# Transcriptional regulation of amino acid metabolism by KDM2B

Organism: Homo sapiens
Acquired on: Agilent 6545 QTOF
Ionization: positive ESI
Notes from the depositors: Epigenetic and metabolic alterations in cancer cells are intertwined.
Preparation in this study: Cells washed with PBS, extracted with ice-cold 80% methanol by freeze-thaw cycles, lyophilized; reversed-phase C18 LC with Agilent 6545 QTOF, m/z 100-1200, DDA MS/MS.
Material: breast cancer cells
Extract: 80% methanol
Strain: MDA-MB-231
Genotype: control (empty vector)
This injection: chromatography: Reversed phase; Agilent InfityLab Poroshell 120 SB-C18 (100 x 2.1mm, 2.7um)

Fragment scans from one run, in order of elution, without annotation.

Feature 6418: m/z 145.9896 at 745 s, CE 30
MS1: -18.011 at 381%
(70.3189 100)
(83.2056 25)
(84.4371 29)
(84.9605 33)
(93.2593 27)
(94.5626 26)
(97.7283 38)
(100.5172 24)
(117.9595 32)
(137.3725 26)

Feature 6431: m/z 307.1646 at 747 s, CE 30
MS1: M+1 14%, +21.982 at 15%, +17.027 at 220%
(57.0705 1)
(58.0660 1)
(81.0708 1)
(121.0291 1)
(175.1118 3)
(203.8942 1)
(219.1750 2)
(235.1319 100)
(236.1373 7)

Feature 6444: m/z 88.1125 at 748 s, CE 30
(56.0503 4)
(60.0818 2)
(68.0504 2)
(70.0657 100)
(72.0452 3)
(72.9989 9)

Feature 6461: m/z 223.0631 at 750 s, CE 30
(57.0709 7)
(58.0660 7)
(93.0708 4)
(107.0860 5)
(111.0811 4)
(116.0533 4)
(121.1012 5)
(135.1162 4)
(149.0233 100)
(163.1111 14)
(165.0547 4)
(172.1155 4)
(176.1449 4)
(177.0554 25)
(178.1228 21)
(205.1593 5)
(207.0338 3)
(223.0607 12)

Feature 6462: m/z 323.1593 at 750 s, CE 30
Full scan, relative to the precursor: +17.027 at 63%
(57.0709 3)
(71.0863 2)
(123.0817 1)
(175.1118 2)
(217.1215 1)
(218.8676 2)
(235.1318 100)
(236.1373 8)
(266.9938 1)

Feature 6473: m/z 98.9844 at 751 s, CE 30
(55.0552 1)
(58.0295 1)
(70.0657 1)
(71.0500 1)
(71.9641 1)
(81.0708 1)
(83.0862 1)
(98.9846 100)

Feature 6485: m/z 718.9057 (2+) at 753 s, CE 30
(120.0811 23)
(183.1494 100)
(186.0876 33)
(188.1026 21)
(211.1453 74)
(299.1345 16)
(376.2215 23)
(465.7505 21)
(509.2899 21)
(565.8271 48)
(622.3685 20)
(801.4347 17)
(920.4946 22)
(948.5152 35)
(1033.5836 85)
(1034.5878 47)
(1061.5891 45)
(1062.5944 17)

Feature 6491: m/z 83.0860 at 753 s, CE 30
(55.0552 100)
(56.0503 11)
(65.9707 3)

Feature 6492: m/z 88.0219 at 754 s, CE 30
(56.0503 3)
(60.0818 4)
(68.0504 3)
(69.0708 5)
(70.0657 100)
(72.9989 9)

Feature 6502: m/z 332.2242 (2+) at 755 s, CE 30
(57.0342 9)
(59.0498 7)
(69.0707 10)
(72.0818 8)
(83.0863 10)
(87.0444 6)
(98.0967 13)
(98.9846 8)
(109.1015 12)
(113.0605 13)
(116.0710 18)
(117.0738 11)
(126.1274 31)
(131.0882 8)
(158.1173 100)
(159.1216 10)
(176.1272 8)
(223.0637 8)

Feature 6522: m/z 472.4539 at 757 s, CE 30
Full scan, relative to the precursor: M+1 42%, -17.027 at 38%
(59.0498 90)
(78.8740 73)
(101.0613 93)
(195.0448 95)
(209.2438 100)
(230.7852 79)
(340.1217 85)

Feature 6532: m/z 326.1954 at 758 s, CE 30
(57.0709 6)
(59.0498 3)
(71.0863 3)
(81.0708 2)
(88.0763 2)
(89.0605 3)
(98.9846 100)
(121.1012 5)
(123.0805 3)
(135.1177 3)
(139.1114 3)
(163.1130 3)
(169.0872 4)
(174.9928 14)
(223.0763 4)

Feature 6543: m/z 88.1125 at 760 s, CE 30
(56.0503 4)
(60.0818 4)
(68.0504 3)
(69.0707 2)
(70.0663 100)
(72.0452 3)
(72.9989 9)

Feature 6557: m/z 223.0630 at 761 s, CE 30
(57.0709 10)
(58.0660 9)
(59.0498 5)
(93.0708 7)
(107.0860 9)
(116.0533 11)
(119.0496 5)
(123.0817 5)
(149.0233 100)
(150.0274 5)
(163.1108 19)
(165.0547 9)
(172.1155 9)
(177.0557 20)
(178.1227 30)
(205.1593 8)
(207.0309 5)
(223.0622 29)

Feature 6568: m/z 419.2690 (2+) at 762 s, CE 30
(59.0502 8)
(71.0863 18)
(72.0817 4)
(83.0496 100)
(84.0535 4)
(85.1018 10)
(89.0605 8)
(98.0967 7)
(113.0602 5)
(115.0753 5)
(116.0710 12)
(127.0759 8)
(149.0233 13)
(158.1174 75)
(159.1214 5)
(398.2558 5)
(416.2643 9)
(573.3724 2)

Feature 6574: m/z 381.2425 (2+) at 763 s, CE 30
(55.0551 3)
(57.0709 3)
(71.0863 5)
(72.0817 5)
(83.0496 100)
(84.0534 4)
(85.1018 3)
(87.0450 2)
(89.0607 3)
(98.0966 6)
(113.0601 4)
(115.0753 4)
(116.1077 17)
(117.0738 3)
(127.0758 7)
(158.1172 64)
(159.1217 4)
(398.2554 2)

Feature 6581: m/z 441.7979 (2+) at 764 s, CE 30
(62.9904 25)
(77.0058 12)
(81.0009 11)
(83.0497 44)
(95.0171 22)
(96.9957 11)
(98.0967 12)
(101.0420 10)
(109.0323 13)
(111.0112 21)
(115.0754 8)
(116.1078 22)
(117.0738 8)
(158.1172 100)
(159.1216 8)
(175.1162 15)
(177.1313 8)
(371.3349 14)

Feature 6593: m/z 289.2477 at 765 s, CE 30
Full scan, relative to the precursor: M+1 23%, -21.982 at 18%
(107.0492 3)
(109.1015 2)
(119.0853 13)
(120.0888 3)
(135.0804 4)
(153.1282 3)
(163.1486 3)
(169.0872 2)
(180.1750 4)
(181.1585 2)
(191.1812 2)
(198.1850 3)
(208.1714 4)
(226.1797 100)
(227.1834 7)
(232.1010 3)
(258.0790 2)
(276.0869 2)

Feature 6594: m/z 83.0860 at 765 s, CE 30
(52.9882 3)
(55.0553 100)
(56.0503 8)

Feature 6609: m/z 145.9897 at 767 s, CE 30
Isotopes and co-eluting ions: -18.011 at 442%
(54.2206 42)
(63.8971 40)
(71.7653 100)
(72.8547 39)
(73.4391 43)
(74.0971 53)
(98.8074 45)
(100.5105 42)
(118.9684 53)

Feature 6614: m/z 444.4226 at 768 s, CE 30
(57.0709 21)
(62.9908 100)
(71.0807 27)
(77.0064 47)
(78.9851 21)
(81.0009 28)
(95.0168 68)
(96.9958 52)
(123.0805 15)
(137.0630 17)
(175.1156 78)
(298.1116 38)
(316.1215 45)
(357.3545 16)
(371.3344 66)
(384.0947 17)
(416.0453 34)
(434.0590 52)

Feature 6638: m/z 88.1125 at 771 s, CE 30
(56.0503 5)
(56.9432 3)
(60.0818 3)
(68.0504 2)
(69.0707 2)
(70.0658 100)
(71.0693 2)
(72.0452 3)
(72.9988 10)

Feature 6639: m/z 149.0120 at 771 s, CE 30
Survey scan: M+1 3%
(71.0818 21)
(84.9606 100)
(121.0292 15)

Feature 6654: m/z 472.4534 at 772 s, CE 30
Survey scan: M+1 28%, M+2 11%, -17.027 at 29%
(50.5282 73)
(50.6490 68)
(58.0660 78)
(67.1512 76)
(71.2960 67)
(72.8488 85)
(83.5262 71)
(92.6913 77)
(124.4753 72)
(205.5221 81)
(272.5876 98)
(422.9307 100)

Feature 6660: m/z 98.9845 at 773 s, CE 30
(55.0552 1)
(58.0295 1)
(71.0500 1)
(81.0708 1)
(83.0862 1)
(98.9846 100)

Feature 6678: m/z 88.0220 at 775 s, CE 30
(56.0503 5)
(60.0818 5)
(69.0708 7)
(70.0657 100)
(72.9988 11)

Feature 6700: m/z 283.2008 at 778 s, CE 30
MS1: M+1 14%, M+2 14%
(57.0710 17)
(69.0709 13)
(71.0864 13)
(73.0404 22)
(81.0708 11)
(83.0864 14)
(95.0865 20)
(107.0862 13)
(109.1015 23)
(121.1012 26)
(123.1169 15)
(135.1174 21)
(141.1026 13)
(165.1632 19)
(177.1647 53)
(223.1680 10)
(237.1977 12)
(283.2005 100)

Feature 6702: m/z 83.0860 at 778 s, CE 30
(53.0395 3)
(55.0553 100)
(56.0503 10)

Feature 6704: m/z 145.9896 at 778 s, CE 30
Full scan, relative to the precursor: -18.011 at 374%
(72.9379 73)
(97.0918 73)
(102.0817 100)
(105.0278 67)
(118.9684 81)

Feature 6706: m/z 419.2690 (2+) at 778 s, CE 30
(59.0502 3)
(71.0863 4)
(72.0817 4)
(81.0707 2)
(83.0503 100)
(84.0534 4)
(85.1017 2)
(89.0604 2)
(98.0966 8)
(99.0807 3)
(113.0602 5)
(115.0752 5)
(116.1077 15)
(127.0758 5)
(142.1222 3)
(149.0232 3)
(158.1173 76)
(159.1215 5)

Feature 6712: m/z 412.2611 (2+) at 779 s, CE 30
(71.0863 7)
(77.0064 5)
(83.0496 100)
(84.0812 6)
(85.1018 4)
(95.0168 4)
(102.0552 8)
(115.0753 6)
(117.0736 6)
(127.0758 4)
(133.0675 5)
(142.1223 6)
(144.1015 41)
(145.1062 3)
(281.2664 3)
(299.2762 6)
(317.2864 5)
(398.2545 4)

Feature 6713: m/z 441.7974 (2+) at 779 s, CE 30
(62.9904 4)
(72.0817 4)
(81.0708 3)
(83.0496 100)
(84.0535 4)
(89.0606 3)
(95.0162 3)
(98.0967 7)
(99.0808 4)
(111.0112 2)
(113.0601 4)
(115.0754 9)
(116.1079 18)
(127.0759 6)
(142.1221 4)
(158.1173 85)
(159.1221 6)
(202.1241 3)

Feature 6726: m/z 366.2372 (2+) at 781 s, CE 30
(55.0551 2)
(72.0817 4)
(81.0707 2)
(83.0496 100)
(84.0535 4)
(87.0450 1)
(98.0967 7)
(99.0809 2)
(113.0602 4)
(115.0753 7)
(116.1078 12)
(124.1127 1)
(127.0759 5)
(142.1223 7)
(158.1174 77)
(159.1217 5)
(416.2651 2)
(573.3730 2)

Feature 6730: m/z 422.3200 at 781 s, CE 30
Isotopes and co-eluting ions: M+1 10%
(376.2624 100)
(377.2614 47)
(378.2638 4)
(394.2736 1)

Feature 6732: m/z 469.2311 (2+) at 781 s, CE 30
(83.0496 100)
(98.0967 28)
(102.6801 7)
(109.0658 8)
(113.0603 12)
(115.0754 12)
(116.0711 11)
(127.0760 13)
(158.1172 72)
(176.1272 8)
(206.0821 13)
(243.1019 24)
(278.7117 7)
(301.2954 9)
(323.8625 7)
(346.9944 7)
(357.3544 11)
(411.1555 38)

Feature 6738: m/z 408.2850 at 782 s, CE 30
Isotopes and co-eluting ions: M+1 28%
(293.1880 1)
(302.1848 1)
(376.2625 100)
(377.2614 16)
(394.2735 1)

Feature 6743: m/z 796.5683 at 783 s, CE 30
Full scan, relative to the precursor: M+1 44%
(376.2629 100)
(377.2619 13)
(394.2731 1)
(408.2833 1)
(421.3185 5)

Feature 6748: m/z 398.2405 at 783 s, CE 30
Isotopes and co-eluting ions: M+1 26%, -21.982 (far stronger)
(380.2672 2)
(398.2388 100)

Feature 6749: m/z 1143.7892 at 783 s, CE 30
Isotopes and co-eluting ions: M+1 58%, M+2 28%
(376.2628 100)
(377.2618 12)
(394.2734 1)
(408.2842 1)

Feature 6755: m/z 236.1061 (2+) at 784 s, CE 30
(57.0707 44)
(59.0503 7)
(81.0708 6)
(86.0971 9)
(97.7273 11)
(163.1110 7)
(175.1118 9)
(179.1063 11)
(190.1226 9)
(191.1411 6)
(215.5938 30)
(217.1944 7)
(219.0468 38)
(224.5983 100)
(225.1004 25)
(231.6071 19)
(364.1319 6)
(378.1111 19)

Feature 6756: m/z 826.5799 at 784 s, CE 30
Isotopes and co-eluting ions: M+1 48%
(74.0972 14)
(75.1005 2)
(376.2631 100)
(377.2619 14)
(394.2738 2)
(628.4677 1)
(734.5571 1)

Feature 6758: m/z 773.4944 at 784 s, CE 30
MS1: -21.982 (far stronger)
(377.2618 3)
(378.2647 5)
(379.2713 3)
(380.2681 1)
(398.2389 100)
(399.2429 13)

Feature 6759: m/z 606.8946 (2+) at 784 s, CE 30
(85.7247 8)
(94.2416 7)
(95.1594 7)
(98.8549 7)
(112.4268 7)
(116.1079 29)
(158.1172 84)
(281.7953 8)
(294.5076 8)
(376.2627 100)
(377.2618 12)
(414.2002 9)
(432.2213 11)
(774.6872 10)
(903.9293 8)
(1038.1234 9)

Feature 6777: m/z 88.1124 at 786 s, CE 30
(56.0503 4)
(60.0818 5)
(68.0504 2)
(69.0707 3)
(70.0657 100)
(72.0452 4)
(72.9988 14)

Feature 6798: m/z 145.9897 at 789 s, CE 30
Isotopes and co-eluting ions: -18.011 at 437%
(52.5245 72)
(60.2904 82)
(60.6459 72)
(62.7761 78)
(63.7835 71)
(72.9379 94)
(76.8618 73)
(118.9684 100)

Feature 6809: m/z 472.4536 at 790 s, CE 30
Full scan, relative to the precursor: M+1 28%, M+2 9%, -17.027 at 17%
(100.1169 89)
(115.0765 94)
(191.7717 87)
(224.0179 100)
(301.3202 96)

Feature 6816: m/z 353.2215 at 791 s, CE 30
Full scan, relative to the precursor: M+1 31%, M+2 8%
(58.0660 1)
(88.0763 1)
(92.9169 1)
(97.0655 1)
(99.0444 1)
(121.1012 1)
(123.0805 2)
(130.9261 1)
(217.9095 1)
(249.1514 1)
(279.9471 1)
(280.9359 1)
(281.7729 1)
(353.2197 100)

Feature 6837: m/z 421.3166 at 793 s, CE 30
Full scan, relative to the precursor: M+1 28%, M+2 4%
(57.0709 2)
(71.0864 4)
(83.0497 1)
(85.1017 2)
(149.0231 3)
(150.0272 2)
(376.2629 100)
(377.2619 15)
(394.2755 1)

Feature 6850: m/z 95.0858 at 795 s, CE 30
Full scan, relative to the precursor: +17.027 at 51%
(53.0395 13)
(55.0552 21)
(67.0552 67)
(93.0708 12)
(95.0864 100)

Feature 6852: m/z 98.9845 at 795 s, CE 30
(55.0552 1)
(71.0500 1)
(83.0862 1)
(98.9846 100)

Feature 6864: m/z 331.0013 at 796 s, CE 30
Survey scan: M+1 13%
(57.0709 3)
(71.0863 3)
(75.0271 3)
(77.0064 3)
(88.0763 8)
(93.0376 4)
(95.0169 3)
(98.9846 100)
(100.9891 2)
(117.0736 7)
(131.0882 3)
(135.0834 2)
(174.9929 5)
(176.9898 8)
(203.1065 17)
(223.0637 2)
(298.1116 2)
(299.2769 2)

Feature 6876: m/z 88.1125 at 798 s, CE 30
(56.0503 5)
(60.0818 3)
(70.0657 100)
(71.0693 2)
(72.0446 2)
(72.9988 10)

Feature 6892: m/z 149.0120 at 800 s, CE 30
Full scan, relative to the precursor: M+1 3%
(84.9605 100)
(146.1847 11)
(147.1619 14)

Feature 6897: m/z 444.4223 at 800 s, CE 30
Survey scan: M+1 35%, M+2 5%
(57.0705 7)
(62.9905 100)
(77.0059 44)
(78.9851 23)
(81.0008 34)
(95.0161 59)
(96.9958 58)
(101.0420 29)
(109.0323 21)
(111.0112 14)
(117.0366 11)
(119.0521 13)
(133.0677 11)
(135.0462 10)
(137.0628 20)
(175.1140 74)
(371.3350 58)
(372.3345 10)

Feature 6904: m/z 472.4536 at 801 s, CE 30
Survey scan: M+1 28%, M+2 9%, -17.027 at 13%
(93.9197 83)
(115.0765 95)
(197.8652 87)
(239.0723 100)
(333.0933 98)
(357.3545 97)

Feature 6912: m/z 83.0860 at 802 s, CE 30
(53.0395 5)
(55.0553 100)
(56.0507 8)

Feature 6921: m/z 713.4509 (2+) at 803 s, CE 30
(100.3329 1)
(113.0603 8)
(115.0753 2)
(116.1079 26)
(127.0759 3)
(142.1224 2)
(148.8475 1)
(158.1174 100)
(159.1215 6)
(160.1238 1)
(230.7453 1)
(239.1284 2)
(270.6979 2)
(380.2400 2)
(398.2538 3)
(446.2764 6)
(448.2141 2)
(516.5497 1)

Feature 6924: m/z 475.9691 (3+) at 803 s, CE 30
(113.0603 5)
(115.0753 3)
(116.1075 22)
(127.0759 4)
(133.0866 6)
(142.1224 4)
(158.1172 100)
(159.1216 8)
(166.8327 3)
(175.1118 3)
(176.1293 4)
(185.0761 3)
(194.0821 4)
(206.0821 5)
(247.6106 3)
(394.0585 3)
(640.5947 3)
(943.1003 4)

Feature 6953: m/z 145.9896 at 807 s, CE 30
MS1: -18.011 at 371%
(58.3406 67)
(72.2947 100)
(74.0149 69)
(82.1793 59)
(113.9642 79)
(123.9646 71)
(138.5946 68)

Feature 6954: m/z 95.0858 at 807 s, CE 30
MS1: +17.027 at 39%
(55.0552 16)
(67.0552 71)
(93.0708 15)
(95.0864 100)

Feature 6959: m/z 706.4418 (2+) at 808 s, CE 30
(98.0967 13)
(99.0808 2)
(100.0761 2)
(113.0603 5)
(114.0923 1)
(115.0753 3)
(116.1078 24)
(127.0759 3)
(142.1224 3)
(158.1172 100)
(159.1222 6)
(239.1284 2)
(398.2538 4)
(416.2626 1)
(446.2786 7)
(591.3867 2)
(603.3924 2)
(741.4977 1)

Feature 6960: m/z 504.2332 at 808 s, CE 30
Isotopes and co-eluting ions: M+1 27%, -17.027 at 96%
(59.0502 8)
(148.0392 11)
(151.1138 2)
(206.0818 100)
(207.0846 4)
(348.0635 2)
(457.4628 2)

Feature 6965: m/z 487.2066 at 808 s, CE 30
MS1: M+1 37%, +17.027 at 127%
(57.0346 2)
(59.0499 14)
(87.0451 1)
(117.0907 2)
(132.0803 1)
(134.0971 4)
(148.0396 23)
(160.0758 2)
(164.0356 2)
(206.0821 100)
(207.0848 7)

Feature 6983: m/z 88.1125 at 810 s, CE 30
(56.0503 4)
(60.0818 5)
(70.0657 100)
(72.0452 2)
(72.9987 10)

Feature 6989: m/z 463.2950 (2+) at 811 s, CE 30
(70.1236 9)
(71.0863 5)
(83.0497 100)
(84.0528 6)
(89.0606 64)
(97.0655 5)
(98.0967 5)
(113.0603 4)
(115.0754 6)
(116.1075 16)
(123.0805 5)
(127.0760 7)
(139.0756 5)
(142.1224 11)
(158.1174 62)
(159.1197 5)
(246.1683 15)
(446.2765 8)

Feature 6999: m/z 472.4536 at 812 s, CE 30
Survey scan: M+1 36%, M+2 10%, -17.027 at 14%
(56.0750 27)
(83.0496 51)
(106.9264 30)
(123.0805 48)
(149.0958 35)
(158.1174 50)
(185.0069 100)
(289.0854 68)

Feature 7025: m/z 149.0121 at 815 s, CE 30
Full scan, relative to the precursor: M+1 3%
(84.9606 100)
(92.9951 16)
(121.0292 23)

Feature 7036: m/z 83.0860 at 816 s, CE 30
(55.0552 100)
(56.0503 9)

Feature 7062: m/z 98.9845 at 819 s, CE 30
(55.0552 1)
(71.0500 1)
(81.0708 1)
(83.0862 1)
(98.9846 100)

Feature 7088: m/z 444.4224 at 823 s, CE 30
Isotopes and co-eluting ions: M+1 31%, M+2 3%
(57.0709 12)
(62.9904 100)
(71.0863 8)
(77.0065 51)
(78.9851 20)
(81.0009 41)
(95.0169 64)
(96.9957 70)
(101.0421 24)
(109.0324 20)
(111.0110 12)
(117.0367 14)
(119.0533 12)
(133.0676 10)
(135.0481 10)
(137.0630 17)
(175.1161 82)
(371.3350 70)

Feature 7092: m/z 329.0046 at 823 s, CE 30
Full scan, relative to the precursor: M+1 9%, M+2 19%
(57.0710 7)
(59.0322 4)
(61.0112 4)
(71.0863 6)
(73.0474 5)
(75.0273 16)
(77.0423 3)
(83.0862 4)
(85.0475 3)
(91.0577 7)
(93.0377 10)
(97.1018 5)
(98.9846 100)
(117.0738 5)
(131.0882 4)
(174.9930 9)
(176.9883 4)
(264.8715 4)

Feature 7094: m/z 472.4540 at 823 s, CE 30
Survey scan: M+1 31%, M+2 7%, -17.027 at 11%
(57.0709 95)
(62.0610 76)
(93.0708 78)
(117.8903 93)
(123.0805 100)
(264.0190 86)
(345.1990 86)

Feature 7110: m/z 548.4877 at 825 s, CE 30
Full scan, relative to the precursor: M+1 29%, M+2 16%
(68.9739 5)
(105.9381 6)
(199.0451 12)
(312.2760 7)
(363.2767 100)
(364.2770 12)
(377.2896 7)
(379.2714 11)
(419.3411 51)
(420.3441 8)
(433.3571 11)

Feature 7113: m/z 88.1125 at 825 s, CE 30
(56.0503 5)
(60.0818 6)
(69.0707 3)
(70.0657 100)
(70.9036 4)
(72.0452 4)
(72.9988 11)
